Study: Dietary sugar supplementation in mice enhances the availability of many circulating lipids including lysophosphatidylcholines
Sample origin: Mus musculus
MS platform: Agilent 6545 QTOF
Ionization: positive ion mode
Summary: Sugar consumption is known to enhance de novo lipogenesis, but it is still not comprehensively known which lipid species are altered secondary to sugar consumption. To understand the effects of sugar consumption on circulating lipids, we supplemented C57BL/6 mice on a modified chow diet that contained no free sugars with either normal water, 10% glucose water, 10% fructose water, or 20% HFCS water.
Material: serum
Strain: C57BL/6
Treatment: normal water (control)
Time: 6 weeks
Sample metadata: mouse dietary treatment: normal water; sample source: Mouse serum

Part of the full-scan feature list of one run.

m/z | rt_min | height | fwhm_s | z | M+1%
201.2 | 24.22 | 4.4e3 | 6 | 1 | 17
229.2 | 24.22 | 4.2e3 | 6 | 1 | 24
287.3 | 24.22 | 4.0e3 | 4 | 1 | 24
273.3 | 24.22 | 2.9e3 | 6 | - | -
243.2 | 24.23 | 8.8e3 | 6 | 1 | 21
259.2 | 24.23 | 4.5e3 | 6 | - | -
165.2 | 24.23 | 3.4e3 | 6 | 1 | 12
261.3 | 24.23 | 2.4e3 | 6 | 1 | 21
221.2 | 24.23 | 1.8e3 | 6 | - | -
690.6 | 24.24 | 2.8e6 | 4 | 1 | 53
369.4 | 24.24 | 1.9e6 | 6 | 1 | 26
673.6 | 24.24 | 4.5e4 | 6 | - | -
161.1 | 24.24 | 2.3e4 | 6 | 1 | 14
175.1 | 24.24 | 1.4e4 | 6 | 1 | 15
1041.9 | 24.24 | 7.6e3 | 5 | 1 | 85
215.2 | 24.24 | 6.1e3 | 6 | 1 | 20
247.2 | 24.24 | 5.1e3 | 6 | 1 | 20
219.2 | 24.24 | 4.2e3 | 6 | 1 | 18
675.6 | 24.24 | 4.0e3 | 6 | - | -
305.2 | 24.24 | 3.9e3 | 6 | 1 | 22
233.2 | 24.24 | 3.8e3 | 6 | 1 | 27
193.2 | 24.24 | 3.5e3 | 6 | 1 | 19
205.2 | 24.24 | 2.9e3 | 6 | - | -
179.2 | 24.24 | 2.3e3 | 7 | 1 | 23
313.3 | 24.24 | 2.0e3 | 7 | - | -
257.2 | 24.25 | 7.6e3 | 6 | 1 | 19
834.8 | 24.25 | 1.9e3 | 5 | 1 | 64
962.9 | 24.27 | 2.6e3 | 2 | 1 | 50
852.8 | 24.27 | 3.9e3 | 5 | 1 | 61
878.8 | 24.28 | 2.7e4 | 4 | 1 | 52
716.6 | 24.28 | 1.7e4 | 6 | 1 | 62
948.9 | 24.28 | 1.2e4 | 5 | 1 | 62
922.9 | 24.28 | 2.3e3 | 5 | 1 | 72
904.8 | 24.29 | 3.0e4 | 6 | 1 | 58
974.9 | 24.29 | 1.2e4 | 5 | 1 | 64
937.8 | 24.29 | 2.1e3 | 5 | - | -
989.9 | 24.30 | 2.4e3 | 3 | 1 | 35
1368.2 | 24.30 | 2.2e3 | 6 | - | -
956.9 | 24.31 | 6.7e3 | 5 | 1 | 64
910.8 | 24.31 | 6.0e3 | 5 | 1 | 61
988.9 | 24.31 | 3.6e3 | 3 | 1 | 67
962.9 | 24.31 | 2.9e3 | 4 | 1 | 63
936.8 | 24.31 | 2.9e3 | 5 | 1 | 18
930.9 | 24.32 | 1.3e4 | 5 | 1 | 68
1000.9 | 24.32 | 5.3e3 | 5 | 1 | 68
1014.9 | 24.32 | 2.1e3 | 4 | 1 | 61
1026.9 | 24.33 | 2.6e3 | 5 | 1 | 68
980.9 | 24.33 | 1.9e3 | 5 | 1 | 68
397.4 | 24.34 | 3.4e3 | 4 | 1 | 30
678.6 | 24.34 | 2.0e3 | 3 | 1 | 49
742.7 | 24.35 | 8.9e3 | 4 | 1 | 54
709.6 | 24.38 | 3.9e3 | 2 | 1 | 52
383.4 | 24.39 | 5.4e4 | 5 | 1 | 25
672.6 | 24.39 | 2.7e3 | 2 | - | -
704.6 | 24.40 | 8.6e4 | 4 | 1 | 43
675.6 | 24.42 | 2.0e3 | 5 | 1 | 49
666.6 | 24.42 | 1.5e6 | 2 | 1 | 31
640.6 | 24.42 | 4.6e3 | 4 | 1 | 47
163.1 | 24.42 | 2.0e3 | 3 | - | -
215.2 | 24.43 | 4.1e3 | 6 | - | -
386.4 | 24.43 | 3.5e3 | 7 | - | -
203.2 | 24.43 | 3.1e3 | 6 | - | -
165.2 | 24.43 | 2.0e3 | 6 | 1 | 15
179.2 | 24.43 | 1.9e3 | 5 | - | -
667.6 | 24.44 | 8.0e5 | 4 | 1 | 23
1017.9 | 24.44 | 2.7e4 | 5 | 1 | 70
243.2 | 24.44 | 5.6e3 | 6 | 1 | 19
257.2 | 24.44 | 4.8e3 | 6 | 1 | 22
259.2 | 24.44 | 3.4e3 | 6 | 1 | 25
229.2 | 24.44 | 2.8e3 | 6 | 1 | 21
189.2 | 24.44 | 2.8e3 | 5 | 1 | 17
369.4 | 24.45 | 1.2e6 | 5 | 1 | 28
161.1 | 24.45 | 1.5e4 | 6 | 1 | 13
649.6 | 24.45 | 5.0e3 | 5 | 1 | 50
217.2 | 24.45 | 3.0e3 | 6 | 1 | 20
287.3 | 24.45 | 2.9e3 | 6 | 1 | 24
273.3 | 24.45 | 2.4e3 | 5 | 1 | 27
201.2 | 24.45 | 2.3e3 | 6 | 1 | 21
175.1 | 24.46 | 8.4e3 | 6 | 1 | 17
247.2 | 24.46 | 3.4e3 | 5 | 1 | 17
219.2 | 24.46 | 2.6e3 | 7 | 1 | 19
233.2 | 24.46 | 2.6e3 | 6 | 1 | 23
193.2 | 24.46 | 2.5e3 | 6 | - | -
862.8 | 24.51 | 8.5e3 | 4 | 1 | 60
671.6 | 24.51 | 6.1e3 | 11 | 1 | 49
888.8 | 24.51 | 5.7e3 | 5 | 1 | 59
1320.2 | 24.51 | 3.9e3 | 9 | 1 | 102
692.6 | 24.51 | 8.1e4 | 5 | 1 | 46
906.9 | 24.53 | 6.8e3 | 5 | 1 | 61
1002.9 | 24.53 | 4.0e3 | 6 | 1 | 61
976.9 | 24.53 | 2.9e3 | 5 | 1 | 72
697.6 | 24.53 | 2.6e3 | 5 | - | -
1029.0 | 24.53 | 2.0e3 | 6 | - | -
932.9 | 24.54 | 8.7e3 | 6 | 1 | 59
718.7 | 24.55 | 3.0e4 | 5 | 1 | 46
397.4 | 24.55 | 1.6e4 | 5 | 1 | 30
958.9 | 24.55 | 5.2e3 | 5 | 1 | 67
1034.9 | 24.55 | 1.9e3 | 4 | 1 | 84
938.9 | 24.56 | 8.4e3 | 4 | 1 | 67
964.9 | 24.56 | 5.7e3 | 4 | 1 | 65
1008.9 | 24.56 | 3.1e3 | 5 | 1 | 72
914.9 | 24.56 | 1.9e3 | 6 | 1 | 74
685.6 | 24.63 | 2.1e3 | 5 | 1 | 55
680.6 | 24.64 | 4.4e4 | 4 | 1 | 42
383.4 | 24.64 | 3.4e4 | 4 | 1 | 26
864.8 | 24.72 | 7.3e3 | 4 | 1 | 52
934.9 | 24.72 | 5.5e3 | 4 | 1 | 69
916.9 | 24.73 | 8.9e3 | 4 | 1 | 64
960.9 | 24.73 | 8.8e3 | 4 | 1 | 64
986.9 | 24.73 | 4.9e3 | 4 | 1 | 65
974.9 | 24.73 | 2.4e3 | 5 | 1 | 59
890.9 | 24.74 | 1.4e4 | 4 | 1 | 57
694.7 | 24.74 | 1.3e4 | 4 | 1 | 52
397.4 | 24.74 | 1.1e4 | 4 | 1 | 31
1324.2 | 24.76 | 3.6e3 | 5 | 1 | 89
992.9 | 24.76 | 2.4e3 | 5 | 1 | 72
668.6 | 24.78 | 1.1e5 | 5 | 1 | 42
1020.0 | 24.78 | 1.2e4 | 4 | 1 | 63
966.9 | 24.78 | 2.4e3 | 5 | 1 | 72
369.4 | 24.79 | 3.1e5 | 6 | 1 | 24
161.1 | 24.80 | 4.2e3 | 7 | 1 | 13
175.1 | 24.80 | 2.1e3 | 7 | - | -
1298.2 | 24.81 | 2.2e3 | 5 | 1 | 88
642.6 | 24.82 | 7.0e3 | 5 | 1 | 44
944.9 | 24.92 | 4.7e3 | 5 | 1 | 64
892.9 | 24.93 | 9.8e3 | 4 | 1 | 63
962.9 | 24.93 | 7.5e3 | 4 | 1 | 65
918.9 | 24.94 | 8.2e3 | 6 | 1 | 61
989.0 | 24.94 | 5.3e3 | 6 | 1 | 65
1015.0 | 24.94 | 2.6e3 | 5 | 1 | 74
383.4 | 24.95 | 4.8e3 | 5 | 1 | 23
977.0 | 24.95 | 2.1e3 | 5 | 1 | 68
946.9 | 25.12 | 3.8e3 | 5 | 1 | 68
1017.0 | 25.13 | 2.5e3 | 5 | 1 | 77
920.9 | 25.14 | 4.0e3 | 5 | 1 | 68
991.0 | 25.14 | 3.2e3 | 5 | 1 | 70
369.4 | 25.15 | 9.9e3 | 5 | 1 | 25
890.9 | 25.27 | 2.5e3 | 6 | 1 | 61
369.4 | 26.47 | 2.3e3 | 6 | - | -
